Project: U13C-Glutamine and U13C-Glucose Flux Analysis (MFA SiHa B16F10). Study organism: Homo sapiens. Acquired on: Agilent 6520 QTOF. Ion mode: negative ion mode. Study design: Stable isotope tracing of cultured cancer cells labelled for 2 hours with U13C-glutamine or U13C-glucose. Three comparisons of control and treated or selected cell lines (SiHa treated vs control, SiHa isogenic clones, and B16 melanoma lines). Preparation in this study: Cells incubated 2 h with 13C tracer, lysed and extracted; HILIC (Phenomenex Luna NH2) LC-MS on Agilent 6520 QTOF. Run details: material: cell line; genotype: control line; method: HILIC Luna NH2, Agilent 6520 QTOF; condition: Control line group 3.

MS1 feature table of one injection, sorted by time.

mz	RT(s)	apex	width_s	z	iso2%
274.881	11	1.3e3	59	-	-
249.032	18	1.7e3	7	-	-
192.072	18	1.2e3	8	-	-
352.856	20	1.2e3	18	-	-
234.924	25	1.0e3	20	-	-
176.928	27	1.1e3	72	-	-
356.992	33	1.7e3	13	-	-
465.160	35	1.4e3	27	-	-
847.642	37	1.6e3	47	-	-
194.929	38	2.5e3	12	-	-
306.075	38	1.2e3	70	-	-
474.838	39	1.2e3	13	-	-
409.240	40	1.2e3	51	-	-
272.882	40	1.0e3	18	-	-
194.904	42	1.8e3	11	-	-
272.102	45	1.2e3	46	-	-
327.024	45	1.0e3	56	-	-
194.937	46	2.4e3	31	-	-
249.029	47	2.6e3	74	-	-
293.889	50	1.1e3	6	-	-
297.030	50	9.9e2	17	-	-
352.856	51	1.2e3	53	-	-
274.878	51	1.2e3	14	-	-
325.034	55	1.6e3	11	-	-
294.892	58	1.1e3	13	-	-
294.887	61	1.1e3	8	-	-
465.157	62	1.8e3	43	-	-
235.180	62	1.2e3	32	-	-
293.892	62	1.1e3	25	-	-
443.129	68	1.9e3	49	-	-
212.077	70	1.0e3	38	-	-
210.924	71	2.8e3	26	-	-
194.932	73	2.0e3	8	-	-
396.861	75	1.7e3	8	1	-
257.925	75	1.6e3	60	-	-
234.921	76	1.3e3	40	-	-
272.103	77	1.3e3	37	-	-
297.028	77	9.9e2	10	-	-
171.139	79	1.0e3	56	-	-
318.888	80	1.1e3	27	-	-
293.891	80	1.0e3	61	-	-
818.619	82	1.7e3	35	-	-
261.057	82	1.4e3	54	-	-
332.270	82	1.2e3	84	-	-
872.639	83	1.3e3	58	-	-
176.930	83	1.0e3	10	-	-
465.169	85	1.7e3	11	-	-
409.242	86	1.2e3	40	1	-
199.170	87	1.0e3	19	-	-
194.937	88	2.5e3	29	-	-
259.919	88	1.3e3	46	-	-
330.914	92	1.3e3	78	-	-
291.100	93	1.1e3	53	-	-
702.508	94	1.0e3	62	1	-
263.008	98	3.2e3	60	-	-
820.611	98	9.9e2	19	-	-
274.882	100	1.3e3	12	-	-
465.159	102	1.9e3	15	-	-
274.880	102	1.1e3	30	-	-
209.068	102	1.1e3	65	-	-
352.858	102	1.1e3	29	-	-
318.885	102	1.1e3	6	-	-
389.309	104	1.6e3	26	-	-
380.908	105	1.4e3	10	-	-
772.585	105	1.2e3	56	1	-
832.640	107	1.1e3	24	-	-
367.243	108	1.6e3	104	-	-
306.073	112	1.5e3	13	-	-
339.034	112	1.4e3	19	-	-
141.017	113	3.1e3	24	-	-
249.034	113	2.9e3	12	-	-
345.091	113	2.9e3	23	-	-
285.046	113	2.1e3	27	-	-
176.984	113	1.8e3	39	-	-
389.118	113	1.2e3	7	-	-
288.068	114	1.7e3	15	-	-
214.914	114	1.4e3	16	-	-
332.096	114	1.3e3	5	-	-
347.093	114	1.2e3	8	-	-
331.104	114	1.1e3	8	-	-
248.044	114	1.1e3	24	-	-
388.133	114	1.1e3	13	-	-
326.026	114	1.0e3	5	-	-
194.939	115	2.8e3	34	-	-
249.037	115	2.5e3	20	-	-
234.923	115	2.3e3	21	-	-
274.055	115	2.0e3	19	-	-
233.049	115	1.7e3	8	-	-
327.020	115	1.6e3	21	-	-
312.986	115	1.5e3	16	-	-
329.091	115	1.1e3	20	-	-
220.063	115	9.9e2	27	-	-
274.052	116	2.2e3	14	-	-
318.149	116	1.5e3	32	-	-
202.054	116	1.1e3	33	-	-
290.063	116	1.1e3	31	-	-
294.889	116	1.0e3	22	-	-
210.925	117	3.0e3	25	-	-
192.069	117	1.6e3	62	-	-
291.102	117	1.4e3	21	-	-
389.125	117	1.3e3	8	-	-
330.996	117	1.2e3	15	-	-
364.891	118	1.5e3	12	-	-
312.989	118	9.9e2	10	-	-
233.924	119	2.9e3	19	-	-
275.106	119	2.3e3	100	-	-
361.191	119	1.4e3	21	-	-
196.996	119	1.0e3	15	-	-
432.262	120	1.6e3	36	-	-
361.186	120	1.4e3	29	-	-
304.063	121	1.7e3	19	-	-
270.884	121	1.5e3	13	-	-
137.936	121	1.1e3	29	-	-
391.283	122	1.9e3	6	-	-
461.281	122	1.1e3	16	-	-
174.059	123	2.0e3	41	-	-
306.075	123	1.4e3	15	-	-
448.263	123	1.3e3	19	-	-
447.272	124	1.6e3	26	-	-
331.100	124	1.2e3	10	-	-
277.121	124	1.1e3	28	-	-
261.130	124	1.1e3	9	-	-
463.273	124	1.0e3	7	-	-
263.098	125	1.7e3	28	-	-
263.007	125	1.6e3	10	-	-
208.070	125	1.4e3	20	-	-
98.952	125	1.2e3	33	-	-
254.904	125	1.1e3	18	-	-
306.071	126	1.3e3	8	-	-
304.066	126	1.2e3	13	-	-
433.289	127	1.5e3	23	-	-
461.288	127	1.4e3	8	-	-
435.258	127	1.2e3	16	-	-
176.930	127	1.1e3	50	-	-
275.107	128	1.6e3	22	-	-
270.882	128	1.4e3	11	-	-
418.252	128	9.9e2	20	-	-
416.264	129	1.6e3	9	-	-
246.940	129	1.5e3	15	-	-
254.957	130	1.0e3	16	-	-
421.146	131	1.3e3	22	-	-
261.125	131	1.1e3	20	-	-
217.036	132	2.0e3	8	-	-
196.993	132	1.1e3	14	-	-
584.358	133	2.5e3	21	1	-
254.960	133	1.0e3	8	-	-
461.283	134	1.5e3	15	-	-
150.937	134	1.4e3	11	-	-
607.383	134	1.2e3	12	-	-
628.352	134	1.2e3	19	-	-
165.075	134	1.1e3	7	-	-
415.336	135	1.7e3	24	-	-
435.253	135	1.6e3	16	-	-
477.366	135	1.5e3	9	-	-
695.314	135	1.4e3	28	-	-
304.167	135	1.1e3	32	-	-
591.324	135	1.0e3	16	-	-
168.963	136	2.8e3	32	-	-
437.266	136	1.3e3	15	-	-
413.202	136	1.1e3	10	-	-
494.305	136	1.0e3	14	-	-
604.344	137	1.2e3	33	-	-
219.175	138	2.2e3	27	-	-
475.349	139	2.1e3	7	1	-
341.304	139	1.2e3	17	-	-
179.057	139	1.0e3	11	-	-
375.144	140	1.6e3	12	-	-
167.065	141	2.3e3	16	-	-
150.935	141	1.9e3	21	-	-
461.357	141	1.5e3	18	-	-
315.289	141	1.2e3	20	-	-
447.267	141	1.1e3	5	-	-
367.102	142	1.9e3	5	-	-
343.170	143	2.5e3	21	-	-
123.012	143	2.0e3	19	-	-
220.054	143	1.3e3	14	-	-
152.931	143	1.1e3	45	-	-
324.083	143	1.1e3	13	-	-
336.326	144	2.5e3	15	-	-
401.326	144	2.2e3	21	-	-
417.351	145	1.9e3	14	-	-
259.113	145	1.7e3	24	-	-
450.350	145	1.2e3	22	-	-
345.281	146	1.8e3	21	-	-
679.542	146	1.5e3	21	-	-
156.947	146	1.5e3	7	-	-
329.287	146	1.4e3	20	-	-
445.359	146	1.1e3	17	-	-
227.084	146	1.0e3	8	-	-
602.501	146	1.0e3	11	-	-
793.308	147	1.5e3	19	1	-
343.319	147	1.4e3	14	-	-
178.086	148	3.2e3	24	-	-
405.301	148	2.5e3	22	-	-
654.529	148	1.9e3	19	-	-
390.321	148	1.1e3	7	-	-
702.582	149	2.1e3	11	-	-
480.177	149	1.1e3	18	-	-
225.026	150	2.4e3	9	-	-
617.480	150	2.4e3	13	1	27
